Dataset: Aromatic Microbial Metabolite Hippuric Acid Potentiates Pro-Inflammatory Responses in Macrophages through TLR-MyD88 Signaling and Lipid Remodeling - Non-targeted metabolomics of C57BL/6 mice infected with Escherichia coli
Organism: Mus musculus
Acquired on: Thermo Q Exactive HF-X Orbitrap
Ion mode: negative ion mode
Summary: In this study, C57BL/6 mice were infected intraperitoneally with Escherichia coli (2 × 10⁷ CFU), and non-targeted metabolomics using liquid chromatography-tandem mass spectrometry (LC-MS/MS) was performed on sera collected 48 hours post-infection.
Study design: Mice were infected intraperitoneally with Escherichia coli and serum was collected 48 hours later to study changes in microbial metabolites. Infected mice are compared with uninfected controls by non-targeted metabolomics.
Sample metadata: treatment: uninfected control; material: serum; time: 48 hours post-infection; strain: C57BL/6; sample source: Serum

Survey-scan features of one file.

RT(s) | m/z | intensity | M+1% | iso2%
441 | 163.0248 | 2.2e5 | - | -
443 | 312.9084 | 2.1e6 | - | -
443 | 329.9226 | 5.0e5 | - | -
443 | 311.9121 | 4.7e5 | - | -
443 | 257.9248 | 3.3e5 | - | -
443 | 187.0192 | 2.1e5 | - | -
444 | 134.8946 | 3.6e6 | - | -
444 | 92.9280 | 3.0e6 | - | -
444 | 196.0649 | 2.4e6 | - | -
444 | 314.9054 | 8.4e5 | - | -
444 | 96.9716 | 7.8e5 | 10 | 63
444 | 234.9311 | 2.6e5 | - | -
445 | 514.2846 | 1.0e6 | - | -
445 | 97.9730 | 1.0e6 | - | -
445 | 162.8423 | 6.4e5 | - | -
445 | 185.0221 | 5.4e5 | - | -
445 | 254.9385 | 2.9e5 | - | -
445 | 108.9018 | 2.6e5 | - | -
445 | 96.9727 | 2.0e5 | - | -
446 | 229.0484 | 2.7e6 | 7 | 30
446 | 70.9460 | 1.9e6 | - | -
446 | 72.9431 | 1.7e6 | - | -
446 | 121.0294 | 1.3e6 | - | -
446 | 74.9401 | 3.1e5 | - | -
447 | 287.0521 | 1.8e6 | 10 | -
447 | 165.0404 | 1.5e6 | - | -
447 | 150.0326 | 7.4e5 | - | -
447 | 276.9316 | 4.6e5 | - | -
447 | 306.0128 | 3.6e5 | - | -
447 | 193.0716 | 3.0e5 | - | -
448 | 92.9280 | 3.3e6 | - | -
448 | 283.0684 | 3.0e6 | 8 | -
448 | 324.0725 | 2.4e6 | 12 | -
448 | 94.9251 | 2.2e6 | - | -
448 | 330.9189 | 2.1e6 | 26 | 44
448 | 258.9210 | 1.6e6 | - | -
448 | 120.0697 | 9.5e5 | - | -
448 | 111.0199 | 9.1e5 | - | -
448 | 198.9543 | 9.1e5 | - | -
448 | 174.9566 | 8.6e5 | - | -
448 | 252.9416 | 7.7e5 | - | -
448 | 164.8394 | 5.8e5 | - | -
448 | 144.0301 | 4.7e5 | - | -
448 | 152.9957 | 4.4e5 | - | -
448 | 313.0565 | 3.6e5 | - | -
448 | 152.0296 | 2.6e5 | - | -
448 | 440.8722 | 2.4e5 | - | -
448 | 163.8402 | 2.3e5 | - | -
448 | 197.9579 | 2.2e5 | - | -
448 | 259.9206 | 2.1e5 | - | -
448 | 251.9452 | 2.1e5 | - | -
448 | 138.0227 | 2.1e5 | - | -
449 | 89.0244 | 2.1e6 | - | -
449 | 346.1620 | 1.8e6 | 14 | -
449 | 177.0404 | 4.0e5 | - | -
449 | 135.8946 | 3.6e5 | - | -
449 | 100.9709 | 2.6e5 | - | -
450 | 179.0560 | 1.0e6 | 7 | -
450 | 76.9700 | 8.1e5 | - | -
450 | 226.0124 | 6.1e5 | - | -
450 | 189.0768 | 2.4e5 | - | -
450 | 173.0818 | 2.1e5 | - | -
450 | 228.0095 | 2.0e5 | - | -
452 | 191.0197 | 2.7e6 | - | -
452 | 129.0192 | 2.3e6 | - | -
452 | 115.0763 | 1.8e6 | - | -
452 | 147.0298 | 1.3e6 | - | -
452 | 136.8915 | 1.3e6 | - | -
452 | 239.0036 | 1.1e6 | - | -
452 | 334.9915 | 7.8e5 | - | -
452 | 142.9985 | 6.9e5 | - | -
452 | 111.0087 | 5.1e5 | - | -
452 | 145.0141 | 4.1e5 | - | -
452 | 252.8841 | 3.8e5 | - | -
452 | 137.9865 | 3.0e5 | - | -
452 | 216.0876 | 3.0e5 | - | -
452 | 195.8107 | 2.8e5 | - | -
452 | 238.0072 | 2.7e5 | - | -
452 | 333.9952 | 2.5e5 | - | -
452 | 394.9583 | 1.9e5 | - | -
453 | 316.9808 | 1.1e6 | - | -
453 | 99.0086 | 3.4e5 | - | -
453 | 254.8821 | 3.2e5 | - | -
453 | 315.9844 | 2.5e5 | - | -
453 | 140.0716 | 2.3e5 | - | -
453 | 308.9951 | 2.3e5 | - | -
454 | 138.0195 | 3.3e6 | - | -
454 | 121.0294 | 1.8e6 | - | -
454 | 281.2486 | 1.1e6 | 22 | -
454 | 279.2329 | 7.0e5 | - | -
454 | 272.9440 | 2.3e5 | - | -
455 | 75.0087 | 1.2e6 | - | -
455 | 211.0013 | 7.6e5 | - | -
455 | 277.0863 | 3.1e5 | - | -
455 | 270.9460 | 2.6e5 | - | -
456 | 129.0192 | 1.6e6 | - | -
456 | 194.9058 | 1.4e6 | - | -
456 | 149.0454 | 1.1e6 | - | -
456 | 303.0582 | 3.0e5 | - | -
456 | 272.8833 | 2.7e5 | - | -
